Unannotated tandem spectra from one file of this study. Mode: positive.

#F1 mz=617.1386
74.097/4
102.128/100
103.132/4
130.160/2
157.085/5
371.164/14
533.370/7
537.395/4
577.396/8
615.147/3

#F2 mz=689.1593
57.071/14
83.061/4
102.128/100
103.132/4
116.053/7
172.117/6
355.073/3
401.290/4
445.317/6
489.344/7
533.370/8
577.396/8
621.422/9
665.450/10

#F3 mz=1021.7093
102.128/100
103.132/4
537.395/4
615.147/2
659.489/3
707.415/2
803.599/5
871.579/13
1003.253/5

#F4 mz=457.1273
59.061/4
71.086/3
74.097/3
83.061/2
89.061/2
90.977/4
102.128/72
103.132/3
107.967/2
157.085/4
158.965/4
184.074/100
185.078/3
357.149/2
371.164/10
401.290/2
445.318/4

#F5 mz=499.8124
59.061/47
74.097/35
83.061/24
83.086/12
85.102/14
86.097/16
89.061/24
90.977/51
103.132/34
107.967/29
130.160/21
146.983/15
157.085/42
158.965/47
185.078/37
371.164/100
385.181/17
445.318/40

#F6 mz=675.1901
59.061/41
74.097/28
90.977/43
107.967/26
130.160/18
157.085/36
158.965/41
357.149/23
371.164/100
537.395/28
564.644/5
581.372/6
615.147/19
625.398/12
669.431/14

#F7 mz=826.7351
80.949/100
82.946/20
96.923/32
98.920/9
112.896/6
120.005/2
150.015/4
177.026/2
206.895/2
216.925/29
218.922/7
232.898/8

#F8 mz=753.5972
74.097/28
107.967/26
371.164/100
498.315/12
498.816/5
537.395/28
564.644/5
617.513/2
625.398/12
641.508/2
669.431/11
689.164/4
701.551/35
713.450/7
726.511/3
729.525/4
731.548/8
741.561/9

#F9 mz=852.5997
57.071/10
90.977/4
102.128/72
116.053/5
184.074/100
371.164/10
489.344/5
533.370/6
577.396/6
621.422/6
665.449/8
685.439/9
709.475/7
753.502/7
782.569/10
797.530/4
803.600/6
808.586/5

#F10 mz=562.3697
102.128/72
103.132/3
184.074/100
185.078/3
537.396/3

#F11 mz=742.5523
86.097/47
107.967/92
146.983/41
283.264/8
537.396/100
564.644/17
575.503/9
597.478/9
659.490/69
677.398/28
689.166/12
707.415/55
707.495/5
721.480/21
726.512/33
728.569/5
729.532/14
733.555/11

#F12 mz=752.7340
57.071/10
59.061/4
90.977/4
102.128/72
116.053/5
157.085/4
158.965/4
172.117/4
184.074/100
371.165/10
445.317/4
489.344/5
533.370/6
577.397/6
621.423/6
665.449/8
685.440/9
709.476/7

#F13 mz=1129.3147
59.061/6
74.097/4
102.128/100
103.132/4
157.084/5
158.965/6
172.117/5
371.165/15
685.440/12
701.549/5
803.600/5
839.712/5
871.579/13
877.729/30
893.731/3
903.744/60
1003.254/5
1077.271/3

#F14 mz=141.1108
57.071/14
59.061/6
71.086/4
74.097/4
83.061/3
89.061/3
90.977/6
102.128/100
103.132/4
107.967/4
116.053/6
130.160/3

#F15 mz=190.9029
57.071/10
59.061/4
71.086/3
74.097/3
83.061/2
90.977/4
102.128/71
103.132/3
107.967/3
116.053/4
157.084/4
158.965/4
172.117/4
184.074/100
185.078/4

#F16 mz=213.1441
57.071/10
71.086/3
83.062/2
102.128/70
103.132/3
116.054/4
157.085/4
172.117/4
184.074/100
185.078/3

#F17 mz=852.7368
80.949/100
82.946/20
96.923/32
98.920/9
112.896/6
120.005/2
150.015/4
177.026/2
206.895/2
216.925/29
218.922/7
232.898/8
527.165/3

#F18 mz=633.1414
537.396/100
584.386/5
629.470/3

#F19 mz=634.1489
60.056/74
86.097/100
104.108/12
361.274/10
446.322/52
538.398/54
540.362/6
543.346/6
562.375/19
562.875/4
564.645/26
576.509/5
581.371/61
586.367/80
591.262/4
592.675/7
601.516/9
608.382/47

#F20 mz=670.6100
57.071/10
59.061/4
83.061/3
90.977/4
102.128/71
103.132/3
157.084/4
158.965/4
184.074/100
185.078/4
371.165/10
445.317/4
489.344/5
533.371/6
537.396/3
577.397/6
621.424/6
665.449/7

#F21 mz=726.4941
83.061/3
102.128/71
184.074/100
185.078/4
371.165/9
537.396/3
659.489/2
701.549/2

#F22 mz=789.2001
57.071/10
59.061/4
90.977/4
102.128/70
116.054/4
158.965/4
184.074/100
371.165/10
445.317/4
489.344/5
533.370/6
577.397/6
621.423/6
665.449/7
685.439/9
709.475/7
753.503/6
782.568/10

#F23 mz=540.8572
102.128/72
103.132/3
116.053/4
172.117/4
184.074/100
185.078/3
357.149/2
401.291/2
445.317/4
489.344/5
533.371/5
537.395/3

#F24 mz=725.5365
57.071/10
59.061/4
90.977/5
102.128/72
157.085/4
158.965/4
184.074/100
185.078/4
371.165/11
445.317/4
489.344/5
533.371/6
577.397/6
621.423/6
665.449/7
685.440/9
701.550/4
709.475/7

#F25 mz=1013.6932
74.097/7
107.967/6
158.965/10
371.164/24
537.395/7
659.490/5
671.525/4
701.549/6
803.602/7
839.711/9
867.715/4
877.728/50
883.708/3
885.709/3
893.731/5
903.744/100
907.658/5
935.682/3

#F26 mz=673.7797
86.097/13
107.967/25
146.983/12
371.164/100
498.314/13
520.829/8
537.395/28
581.371/7
625.398/11
660.490/6
669.433/9

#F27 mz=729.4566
59.061/4
74.097/3
90.977/5
102.128/71
157.085/4
158.965/4
184.074/100
185.077/3
371.164/10
445.318/4
489.344/5
533.370/6
577.397/6
621.423/6
665.449/7
685.440/8
701.549/4
709.475/6

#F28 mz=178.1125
57.071/3
68.983/14
70.066/9
84.045/2
84.960/100
89.061/4
129.103/2
155.902/18

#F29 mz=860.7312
80.949/76
82.946/15
90.977/100
96.923/24
98.920/6
106.951/11
112.896/4
150.015/3
158.965/22
174.939/2
216.925/22
218.922/5
232.898/6

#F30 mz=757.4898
71.086/100
85.102/39
100.077/8
281.053/17
355.073/69
385.180/59
541.129/12
615.484/6
617.513/7
643.518/10
671.525/72
687.457/24
705.539/8
713.451/34
715.550/22
745.479/10
745.590/21
749.509/14

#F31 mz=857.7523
86.097/13
90.977/45
107.967/25
158.965/41
371.164/100
385.180/15
498.314/13
520.327/16
537.395/28
542.341/17
659.490/23
701.549/23
723.488/13
731.548/19
780.553/30
782.569/89
808.585/32
839.711/39

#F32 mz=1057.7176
90.977/12
107.967/7
372.168/4
625.397/3
659.490/6
702.556/5
703.562/4
726.513/3
758.571/3
780.553/8
839.711/9
877.729/28
880.744/5
903.744/100
908.655/5
911.733/2
929.232/4
935.685/4

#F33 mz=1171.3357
59.061/7
74.097/6
83.061/6
90.977/11
107.967/6
158.965/10
371.165/23
537.395/5
701.551/5
780.553/7
782.569/21
808.587/9
839.712/5
877.728/50
893.732/5
903.744/100
1039.648/6
1077.274/5

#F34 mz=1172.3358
74.097/3
83.061/3
107.967/3
184.074/100
185.078/3
371.165/10
537.395/3
659.490/2
685.440/6
701.551/3
780.553/3
782.569/11
808.587/2
839.712/2
879.739/6
904.748/14
907.653/2
1083.676/3

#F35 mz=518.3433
83.061/100
97.101/3
104.108/4
186.079/11
339.291/5
361.274/6
373.163/12
385.274/3

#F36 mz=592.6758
64.978/2
73.048/12
83.061/45
83.087/19
157.085/79
158.965/100
164.009/3
311.295/2
355.072/39

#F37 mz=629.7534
57.071/9
59.061/4
74.097/3
90.977/5
102.128/71
116.053/4
157.085/4
158.965/4
172.117/3
184.074/100
185.078/3
371.165/10
445.317/4
489.344/5
533.370/6
537.395/3
577.397/6
621.423/6

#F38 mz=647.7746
57.071/9
59.061/4
74.097/3
90.977/5
102.128/71
116.053/4
157.085/4
158.965/4
172.117/3
184.074/100
185.078/3
371.165/10
445.317/4
489.344/5
533.370/6
537.395/3
577.397/6
621.423/6

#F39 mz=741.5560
59.061/34
74.097/29
83.061/28
86.097/13
90.977/46
107.967/27
146.983/12
157.085/36
158.965/44
371.165/100
385.181/15
498.314/14
537.395/29
542.341/18
659.490/25
669.431/13
701.550/24
723.490/13

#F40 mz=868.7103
80.949/76
82.946/15
90.977/100
96.923/24
98.920/6
106.951/11
112.896/4
150.015/3
158.965/22
174.939/2
216.925/22
218.922/5
226.953/30
232.898/6
242.927/5

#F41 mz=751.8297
59.061/40
74.097/28
90.977/46
107.967/26
130.160/18
158.965/44
371.165/100
498.315/12
537.395/27
615.147/15
625.399/13
659.490/24
669.429/13
671.527/17
701.551/35
707.414/9
726.514/10
731.545/12

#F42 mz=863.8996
59.061/6
74.097/4
90.977/6
102.128/100
107.967/4
130.160/2
157.085/5
158.965/6
357.149/3
371.165/14
520.328/3
537.395/4
615.147/2
701.550/5
803.602/6
839.711/6

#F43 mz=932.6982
57.071/9
102.128/71
184.074/100
371.165/10
489.344/5
533.370/6
577.397/6
621.423/6
665.449/7
685.440/9
709.475/7
753.502/7
782.569/11
803.602/5
808.586/5
871.578/9
877.729/22
903.744/47

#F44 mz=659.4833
184.074/100
185.078/3
537.395/3
659.488/2

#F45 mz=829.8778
59.061/6
74.097/4
90.977/7
102.128/100
103.132/4
107.967/4
130.160/3
157.085/5
158.965/6
371.165/15
615.147/2
671.525/3
701.550/5
803.601/6

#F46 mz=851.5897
57.071/9
59.061/4
90.977/5
102.128/71
158.965/5
184.074/100
371.165/11
489.344/5
533.370/6
577.397/6
621.423/6
665.449/7
685.439/9
709.475/7
753.503/6
782.569/10
797.531/4
808.585/5

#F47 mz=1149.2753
59.061/9
90.977/11
107.967/6
158.965/10
537.395/6
659.491/5
671.526/5
701.549/5
731.548/6
780.553/7
782.570/20
808.585/8
839.711/9
877.729/50
893.731/6
903.745/100
907.655/9
1077.273/4

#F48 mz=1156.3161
74.097/6
107.967/6
357.149/5
371.164/23
537.394/6
659.490/5
701.548/5
780.554/7
782.569/15
803.602/10
808.585/7
839.711/9
867.712/4
877.729/50
893.730/5
903.744/100
907.654/9
1077.272/5

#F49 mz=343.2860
74.097/59
83.061/44
90.977/100
107.967/54
158.965/93
333.205/2

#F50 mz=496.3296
83.061/2
102.128/71
184.074/100
185.078/3
357.149/2
371.164/9

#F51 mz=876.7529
80.949/100
82.946/20
96.923/32
98.920/9
112.896/6
120.005/2
150.015/4
177.026/2
206.895/2
216.925/29
218.922/7
232.898/8

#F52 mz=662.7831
57.071/9
59.061/4
74.097/3
83.062/3
90.977/5
102.128/73
116.054/4
157.084/4
158.965/5
172.117/3
184.074/100
185.078/3
371.164/11
445.317/4
489.344/5
533.370/6
577.397/6
621.423/6

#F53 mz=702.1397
57.071/9
59.061/4
83.062/3
90.977/5
102.128/73
116.054/4
157.084/4
158.965/5
184.074/100
185.078/3
371.164/11
445.317/4
489.344/5
533.370/6
577.397/6
621.423/6
665.449/7
685.439/9

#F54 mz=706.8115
59.061/6
74.097/4
83.062/4
102.128/100
103.132/4
130.160/2
157.084/5
158.965/7
371.164/15
489.344/7
533.370/7
577.397/8
615.149/2
621.423/9
665.449/10
671.528/3
685.439/12
701.550/5

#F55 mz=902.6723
59.061/19
83.062/13
90.977/22
107.967/12
158.965/21
372.168/7
385.181/7
537.395/13
659.490/10
701.550/11
723.489/7
780.554/14
782.570/41
808.585/20
839.712/19
867.713/7
877.729/100
893.733/11

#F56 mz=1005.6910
74.097/92
107.968/89
537.395/84
564.647/14
659.489/65
701.550/79
704.558/16
707.419/19
721.481/18
726.511/28
729.529/41
741.561/28
780.554/98
803.602/100
824.588/13
863.619/16
907.655/100
935.683/46

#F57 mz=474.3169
64.978/7
83.061/65
107.968/61
158.965/100
164.010/4
226.952/5
283.264/5

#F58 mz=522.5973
83.061/47
83.087/16
90.977/100
107.968/59
164.010/3
226.952/5
283.264/5
339.291/3
361.276/3
522.600/2

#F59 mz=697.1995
74.097/29
83.061/30
90.977/48
107.968/28
130.160/17
157.085/35
158.965/46
371.165/100
498.315/12
520.328/16
577.517/3
599.499/8
625.398/11
669.430/10
685.439/62

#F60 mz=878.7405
80.949/100
82.946/20
96.923/32
98.920/9
112.896/6
120.005/2
150.015/4
177.026/2
206.895/2
216.925/29
218.922/7
232.898/8
